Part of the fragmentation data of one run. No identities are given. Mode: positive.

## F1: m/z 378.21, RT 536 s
97.1250,32 99.0879,52 101.0857,40 111.1269,52 113.1103,46 115.1196,79 123.0759,79 141.0621,102 192.9929,36 248.1952,53 266.1112,438 266.7209,39 277.1676,35 293.2397,44 294.2731,146 295.2008,44 302.1690,42 304.2896,57 308.1898,293 318.3566,58 320.3202,41 322.1571,53 331.2531,41 333.2694,136 334.4036,31 342.3519,31 359.4247,40 360.3135,1000 361.2801,186

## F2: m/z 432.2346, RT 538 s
211.0477,35 265.1574,36 302.2234,40 330.3319,38 341.1646,36 369.2781,87 372.2642,42 376.2366,44 381.3447,37 386.4230,64 387.2171,957 397.2355,189 400.4685,32 413.4247,47 414.3668,375 415.2366,1000 416.0115,41 423.7023,234

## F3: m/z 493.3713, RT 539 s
102.1271,1000

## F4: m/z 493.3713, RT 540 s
102.1002,955 140.1383,31 319.1021,33 374.2057,38 375.2042,65 380.3320,36 381.3157,48 392.2006,1000 394.2297,33 415.0562,32 419.2171,54 433.3386,126 435.3558,78 447.5050,32 448.1771,159 457.3868,45 461.3933,38 475.3539,417 476.2956,235 484.8596,157

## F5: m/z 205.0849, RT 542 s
135.1224,419 145.1810,34 147.1823,86 149.0803,1000 149.8100,35 163.1848,392 177.1747,233 187.1744,558

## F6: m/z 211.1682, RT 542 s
95.0485,10 95.0849,95 97.1005,43 99.0798,7 109.0643,34 109.1006,160 111.1163,17 113.0592,20 115.0748,8 119.0488,8 119.0851,6 121.1009,5 123.0799,93 123.1163,75 127.0749,124 129.0909,6 135.1161,6 137.0956,44 137.1321,12 141.0905,82 147.1165,8 151.1111,40 151.1473,11 155.1060,33 165.1631,177 175.1476,6 193.1217,16 193.1580,28 211.1686,1000

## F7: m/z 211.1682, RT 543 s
83.1183,100 85.0912,39 95.1176,94 97.1060,123 109.1049,246 111.1381,56 123.0831,203 127.0651,162 137.1720,120 141.0582,179 147.1204,56 151.1285,59 155.0713,122 165.1531,1000 169.0311,36 175.1025,58 193.1491,542

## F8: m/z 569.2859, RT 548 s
135.0451,550 159.1446,60 173.1323,95 191.0764,46 265.1168,313 283.2060,123 285.1146,843 325.1909,1000 326.3442,33 327.2038,486 457.3263,119 475.3548,38 509.3736,64 511.5000,37 523.2616,35 533.2263,34 539.1740,54 550.4304,42 551.3857,125 552.2995,147 557.6475,47 560.4144,470 561.4475,32

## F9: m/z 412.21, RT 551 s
243.0897,7 244.0876,6 245.0856,24 290.1847,5 326.1620,22 327.1658,73 328.1589,135 329.1427,47 336.1458,17 337.1494,64 338.1433,119 374.2416,8 393.2122,13 394.2059,24 412.2161,1000

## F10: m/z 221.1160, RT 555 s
135.0796,10 137.0591,47 147.0797,18 151.0747,30 151.1112,11 161.0955,14 165.0538,286 165.0907,22 175.1111,22 179.1058,158 193.1215,103 203.1057,16 203.1417,21 221.1163,1000

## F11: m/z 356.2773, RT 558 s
227.1233,1000 300.1877,53 320.3104,39 338.3799,178 339.2576,686 356.2743,110

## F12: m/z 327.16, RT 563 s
149.0592,190 177.0539,153 177.0901,38 205.0850,1000 281.1159,48 309.1471,400

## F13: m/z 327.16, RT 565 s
149.0315,112 205.0668,1000 309.1849,401

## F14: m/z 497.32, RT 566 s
195.1475,115 233.1392,99 249.0686,108 253.1705,111 263.1929,56 291.0418,53 308.7124,76 321.1241,69 349.4120,65 365.3074,142 367.1358,156 375.4056,61 379.2567,110 381.1653,59 383.3307,67 405.2521,57 410.2654,246 419.2643,58 423.3720,113 432.2708,80 433.4130,64 434.5037,58 437.2800,500 438.2533,80 439.3398,270 441.3786,162 451.4932,127 452.3295,83 461.3433,77 462.3082,106 465.3899,83 467.2370,261 479.3305,1000 480.3108,327 488.5551,408 489.3283,90

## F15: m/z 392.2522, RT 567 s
207.1119,59 308.1953,1000 374.2419,395 392.2524,192

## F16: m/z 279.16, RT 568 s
149.0382,204 205.0492,1000 233.2070,41 261.2560,169

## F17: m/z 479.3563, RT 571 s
102.1270,60 161.0365,51 163.0510,142 179.0461,170 193.0617,223 308.1954,718 367.0696,47 367.2674,45 374.2419,464 392.2523,1000 423.1321,427 447.1661,48

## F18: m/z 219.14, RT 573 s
97.1263,86 107.1318,72 123.1321,98 135.1072,298 145.1284,138 147.0879,32 149.1403,522 151.1932,66 159.1337,66 163.1208,474 173.1653,111 175.2127,156 177.1245,271 191.1269,350 201.1020,1000

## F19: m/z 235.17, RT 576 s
83.1149,147 97.1263,287 111.1072,84 113.0882,127 123.1645,75 135.1494,233 137.0650,154 147.1914,58 149.0695,90 151.0672,341 161.1234,131 163.1806,45 165.0853,654 167.1342,65 175.0942,157 177.1691,80 179.1119,465 189.1361,143 191.1650,35 193.2209,184 199.2200,30 207.1881,166 217.1559,1000

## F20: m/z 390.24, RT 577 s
223.0785,40 306.2009,1000 307.1223,167 362.2673,49 372.2294,43 390.2354,240

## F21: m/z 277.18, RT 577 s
149.0591,29 155.1061,65 165.0539,78 165.0905,27 193.0487,50 193.1213,21 221.1164,617 233.1891,23 259.1681,33 277.1786,1000

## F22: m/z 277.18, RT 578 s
149.1552,57 155.0786,249 165.0996,107 193.0396,83 203.1371,45 219.1462,52 221.1284,1000 233.0937,46 249.1436,64 259.2161,325

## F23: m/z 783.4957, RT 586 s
374.2693,124 392.2898,1000 577.4551,35 653.5161,35 698.4639,36 747.4241,41 748.5192,49 753.7181,58 765.5920,117 766.4843,166 775.0756,35

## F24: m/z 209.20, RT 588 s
83.0845,34 121.1493,213 125.1402,113 135.1063,90 139.1560,94 149.1458,321 151.1673,123 153.0772,147 163.2079,157 167.1048,240 181.1458,77 191.1582,1000

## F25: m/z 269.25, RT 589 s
99.1225,39 109.1329,335 123.1410,314 127.1095,327 137.1497,206 141.1692,34 149.1892,66 151.1721,64 163.1597,89 167.1372,36 177.1830,85 191.1921,144 195.2320,44 209.1250,53 211.2321,40 213.1806,57 223.1981,114 233.2377,1000 251.2082,948

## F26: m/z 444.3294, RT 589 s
121.0641,321 133.0853,534 147.0797,59 165.0903,484 177.1112,113 209.1163,235 227.1270,76 233.1889,181 271.1528,65 277.2149,310 315.1787,1000 427.3032,94

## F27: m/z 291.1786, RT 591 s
109.0766,35 117.1083,35 133.1597,58 149.0780,93 151.1014,248 163.1774,31 169.1540,194 177.1837,40 179.0496,219 207.1369,71 219.2313,30 221.1497,285 229.2236,49 231.2232,36 235.1119,944 245.2277,59 247.2888,33 249.1946,46 255.2708,50 273.2140,1000

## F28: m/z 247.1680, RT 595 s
107.0486,11 107.0851,11 125.0956,32 133.0645,11 135.0799,47 147.0800,22 149.0591,72 149.0955,56 151.0747,9 159.0798,24 161.0956,28 163.0747,38 163.1113,84 173.0955,38 173.1319,17 175.1113,36 177.0904,213 177.1260,11 187.1112,29 189.1269,44 191.1060,246 191.1428,23 200.1192,12 201.1268,68 203.1422,30 205.1216,16 219.1374,24 219.1737,29 229.1229,8 229.1578,151 247.1683,1000

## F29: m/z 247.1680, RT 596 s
125.1397,65 135.1347,67 161.1646,33 163.1262,95 173.1684,46 175.1303,96 177.1050,467 187.2032,48 189.1299,249 191.1226,925 201.2555,84 203.2051,79 205.0892,58 219.1851,172 229.0951,1000

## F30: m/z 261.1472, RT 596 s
93.0693,55 135.0800,77 139.0750,147 149.0593,86 159.0800,54 173.0956,86 175.1112,68 177.0904,77 187.1113,143 191.1060,104 201.1267,248 205.0853,136 205.1221,50 215.1424,993 219.1009,72 233.1523,71 243.1372,696 243.1734,55 261.1475,1000

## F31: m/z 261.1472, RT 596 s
135.1643,39 139.1301,168 149.0929,53 163.1703,38 175.1378,140 177.0696,70 187.1640,43 189.1385,31 191.1212,164 201.1030,101 203.2141,70 205.0936,226 215.1570,1000 217.2583,49 219.1524,115 233.0950,215 243.1434,759

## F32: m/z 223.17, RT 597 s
95.0935,35 109.1177,41 121.1608,61 123.1277,69 135.1133,32 137.1714,44 139.0818,142 147.0767,128 149.1241,94 153.1374,106 163.2030,74 165.1353,161 166.1805,42 167.0874,215 177.1726,134 179.1810,60 181.1138,83 187.1717,89 195.2438,87 205.1166,1000 207.1306,42

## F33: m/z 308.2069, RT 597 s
102.0908,55 207.1122,1000 224.1387,603 290.1854,69 291.1690,38

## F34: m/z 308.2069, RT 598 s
207.0815,1000 224.1183,445 225.0571,97 290.1995,181 291.1528,168

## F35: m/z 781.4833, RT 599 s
177.1312,35 219.1482,44 353.1106,35 389.4299,90 390.1948,1000 392.2808,81 434.4969,59 581.2812,59 582.3884,33 604.6830,32 651.4781,34 662.6813,32 693.4493,54 694.2452,33 717.1829,32 718.8658,34 721.5084,38 735.3809,42 736.5422,43 737.4497,43 743.3594,46 746.5435,62 751.5212,121 763.5596,326 764.4924,231 773.0852,98

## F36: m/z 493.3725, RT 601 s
102.1271,1000

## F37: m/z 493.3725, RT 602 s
102.0860,894 291.2722,32 392.2055,1000 405.2524,39 419.4245,33 433.3331,42 435.4294,64 447.2160,39 448.2742,138 475.2826,355 476.3623,279 484.7178,90

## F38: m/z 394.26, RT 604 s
308.1955,138 309.1991,477 310.2014,1000 374.2414,37 376.2484,814 394.2593,836

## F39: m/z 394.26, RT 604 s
309.2066,57 310.1932,104 374.2959,56 375.4268,142 376.2763,1000 377.2326,39

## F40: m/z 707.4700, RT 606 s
647.4498,913 690.3967,1000 691.4486,536

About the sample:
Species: Homo sapiens
Acquired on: LTQ Orbitrap Velos
Study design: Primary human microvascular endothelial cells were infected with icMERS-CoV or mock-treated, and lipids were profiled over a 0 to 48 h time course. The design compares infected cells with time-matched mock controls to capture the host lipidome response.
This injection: time: 0 h; treatment: mock infection; extract: MPLEx chloroform phase (lipids); method: lipidomics, positive mode, HSS T3 column, LTQ Orbitrap Velos; material: primary human microvascular endothelial cells
Title: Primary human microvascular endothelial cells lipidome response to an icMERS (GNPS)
